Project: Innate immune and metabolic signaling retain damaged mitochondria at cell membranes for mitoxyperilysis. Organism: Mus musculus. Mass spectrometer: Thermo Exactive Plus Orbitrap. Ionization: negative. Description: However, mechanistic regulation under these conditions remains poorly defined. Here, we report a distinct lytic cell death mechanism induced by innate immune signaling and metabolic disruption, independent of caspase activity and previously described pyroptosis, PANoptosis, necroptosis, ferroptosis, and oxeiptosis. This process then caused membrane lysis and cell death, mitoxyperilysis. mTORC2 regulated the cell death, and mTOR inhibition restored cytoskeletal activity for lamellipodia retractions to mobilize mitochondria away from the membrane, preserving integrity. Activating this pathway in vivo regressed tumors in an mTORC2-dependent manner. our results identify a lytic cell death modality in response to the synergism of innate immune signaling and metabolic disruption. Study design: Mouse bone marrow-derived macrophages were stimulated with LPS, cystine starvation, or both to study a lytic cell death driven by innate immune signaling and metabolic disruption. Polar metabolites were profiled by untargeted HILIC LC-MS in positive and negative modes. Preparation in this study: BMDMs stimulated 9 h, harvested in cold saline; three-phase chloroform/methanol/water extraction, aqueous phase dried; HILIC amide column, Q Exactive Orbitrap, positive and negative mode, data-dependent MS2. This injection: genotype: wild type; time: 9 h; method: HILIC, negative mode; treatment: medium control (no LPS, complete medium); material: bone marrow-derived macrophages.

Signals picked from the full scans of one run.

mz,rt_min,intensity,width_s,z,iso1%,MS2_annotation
710.0617,17.97,1.5e6,9,-,-,
514.0502,18.01,4.5e6,14,1,15,
678.0595,18.01,2.6e6,14,1,19,
796.9615,18.01,2.5e6,30,1,18,
760.0635,18.01,1.7e6,16,1,22,
60.0168,18.05,1.6e6,14,-,-,
214.0487,18.09,1.5e7,9,1,4,C5H13NO6P-
296.0516,18.09,4.5e6,9,-,-,
460.0574,18.09,1.6e6,9,-,-,
378.0546,18.09,1.5e6,9,-,-,
542.0598,18.09,1.4e6,9,-,-,
624.0657,18.09,1.4e6,9,-,-,
706.0697,18.09,1.3e6,9,-,-,
127.0013,18.12,2.7e6,127,1,6,
213.0493,18.12,2.5e6,16,-,-,
131.0463,18.12,2.0e6,16,-,-,
613.1417,18.16,1.2e6,9,-,-,
879.0487,18.20,5.8e6,62,-,-,
322.0446,18.31,2.1e6,14,1,12,
96.9601,18.35,2.4e7,11,-,-,
200.9452,18.35,2.2e7,11,1,1,
282.9482,18.35,1.7e7,11,1,4,
364.9515,18.35,1.1e7,11,1,6,
446.9544,18.35,7.7e6,11,1,10,
528.9567,18.35,6.1e6,11,1,12,
610.9618,18.35,4.3e6,11,1,12,
565.0482,18.35,4.1e6,9,1,15,Uridine diphosphate glucose; C15H24N2O17P2 [M-H]-
587.0301,18.35,3.2e6,9,1,14,
692.9654,18.35,2.8e6,11,1,16,
282.0201,18.35,2.7e6,11,-,-,
669.0340,18.35,2.5e6,9,1,18,
178.9633,18.35,2.3e6,11,-,-,
774.9701,18.35,2.2e6,11,1,21,
118.9420,18.35,2.0e6,11,-,-,
691.0171,18.35,1.5e6,9,1,20,
662.1030,18.35,1.3e6,9,-,-,
856.9741,18.35,1.2e6,11,1,23,
179.0562,18.39,4.0e7,9,1,5,
239.0772,18.39,1.3e7,9,1,8,C8H15O8-
362.0508,18.39,1.2e7,11,1,10,
161.0457,18.39,2.8e6,9,-,-,
384.0328,18.39,1.8e6,11,-,-,
178.9728,18.43,3.5e6,90,-,-,
232.0104,18.46,5.5e6,9,-,-,
78.9588,18.46,3.7e6,14,-,-,
314.0135,18.46,2.8e6,9,-,-,
210.0286,18.46,2.4e6,9,-,-,
500.0013,18.46,2.4e6,9,-,-,
417.9985,18.46,2.2e6,9,-,-,
396.0165,18.46,1.9e6,9,-,-,
582.0050,18.46,1.8e6,9,-,-,
664.0090,18.46,1.5e6,9,-,-,
335.9956,18.46,1.4e6,9,-,-,
333.0593,18.54,8.1e6,7,1,10,C9H18O11P-
445.0529,18.70,2.1e6,9,-,-,
300.0007,19.05,1.3e6,12,-,-,
318.5115,19.09,3.1e6,9,-,-,
307.1145,19.09,2.9e6,14,1,12,
389.1177,19.09,2.3e6,14,1,13,
329.5025,19.09,1.7e6,9,-,-,
140.0120,19.33,3.5e6,12,-,-,
60.0167,19.33,2.4e6,216,-,-,
325.9999,19.37,2.2e6,33,1,6,
78.9588,19.37,1.9e6,160,-,-,
304.0179,19.49,1.3e6,38,-,-,
222.0149,19.53,3.2e6,46,-,-,
305.0685,19.65,3.3e7,10,2,24,
316.0597,19.65,1.4e7,10,2,19,
327.0507,19.65,9.4e6,10,-,-,
611.1465,19.65,6.2e6,10,1,18,
333.0285,19.65,5.3e6,12,-,-,
633.1282,19.65,4.5e6,10,1,18,
140.0120,19.65,4.2e6,63,-,-,
677.0935,19.65,3.9e6,10,1,23,
655.1099,19.65,2.9e6,10,1,24,
344.0195,19.65,2.8e6,12,-,-,
334.0263,19.65,2.4e6,12,2,22,
306.0666,19.65,2.2e6,10,2,24,
327.5524,19.65,1.8e6,10,-,-,
368.0522,19.65,1.8e6,10,-,-,
759.0974,19.65,1.3e6,10,1,31,
345.0170,19.65,1.2e6,12,2,26,
232.9753,19.85,3.6e6,71,-,-,
747.2697,19.85,2.6e6,17,1,28,
549.1797,20.13,4.8e6,12,2,43,
246.1458,20.22,1.6e6,15,1,9,
260.1362,20.26,2.9e6,10,1,8,
154.0623,20.26,2.5e6,112,1,4,histidine; C6H9N3O2 [M-H]-
746.2857,20.26,1.3e6,10,1,31,
216.1354,20.30,1.7e6,12,1,6,
168.0432,20.38,6.8e6,57,1,3,
242.0799,20.42,4.8e6,57,1,6,C7H17NO6P-
274.1407,20.42,2.2e6,20,1,10,C11H20N3O5-
605.1937,20.51,1.5e6,15,1,20,C22H37O19-
217.0030,20.55,3.0e6,12,1,4,
133.0143,20.71,3.7e6,95,1,3,
890.9739,20.71,1.8e6,10,3,127,
191.0199,20.75,6.1e6,92,1,6,Citric acid; C6H8O7 [M-H]-
630.2086,20.75,2.4e6,12,2,52,
306.0766,20.75,1.4e6,97,-,-,
